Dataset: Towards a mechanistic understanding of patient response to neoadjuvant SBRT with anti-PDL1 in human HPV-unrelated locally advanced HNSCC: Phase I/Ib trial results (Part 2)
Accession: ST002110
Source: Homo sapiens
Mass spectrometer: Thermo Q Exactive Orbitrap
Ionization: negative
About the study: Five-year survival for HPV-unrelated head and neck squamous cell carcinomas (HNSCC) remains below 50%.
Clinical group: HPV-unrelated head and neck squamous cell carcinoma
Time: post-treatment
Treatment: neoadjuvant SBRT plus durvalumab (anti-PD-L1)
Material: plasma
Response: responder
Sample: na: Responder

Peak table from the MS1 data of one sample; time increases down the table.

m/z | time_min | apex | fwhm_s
126.934 | 4.79 | 4.4e3 | 4
154.014 | 4.79 | 4.2e3 | 5
126.863 | 4.80 | 4.1e3 | 6
269.212 | 4.80 | 3.9e3 | 5
213.149 | 4.81 | 5.2e3 | 15
231.123 | 4.81 | 4.4e3 | 3
234.975 | 4.81 | 4.2e3 | 3
232.921 | 4.82 | 5.7e3 | 9
168.077 | 4.82 | 5.0e3 | 17
196.894 | 4.82 | 4.5e3 | 5
113.925 | 4.82 | 4.3e3 | 8
189.041 | 4.82 | 3.9e3 | 4
83.995 | 4.83 | 5.5e3 | 3
118.028 | 4.84 | 5.4e3 | 9
136.971 | 4.84 | 4.7e3 | 7
183.066 | 4.84 | 4.1e3 | 3
157.024 | 4.85 | 5.1e3 | 6
93.019 | 4.85 | 4.4e3 | 8
133.014 | 4.87 | 5.9e3 | 8
243.909 | 4.87 | 5.7e3 | 17
106.003 | 4.87 | 5.8e3 | 10
138.055 | 4.89 | 5.4e3 | 10
153.041 | 4.89 | 4.9e3 | 8
198.905 | 4.89 | 4.4e3 | 7
170.081 | 4.89 | 4.4e3 | 15
131.035 | 4.92 | 1.7e4 | 11
121.014 | 4.92 | 4.8e3 | 12
141.019 | 4.92 | 3.8e3 | 3
189.041 | 4.93 | 5.0e3 | 4
136.998 | 4.93 | 4.3e3 | 5
131.081 | 4.93 | 4.0e3 | 5
143.006 | 4.95 | 3.9e3 | 6
235.973 | 4.98 | 4.9e3 | 5
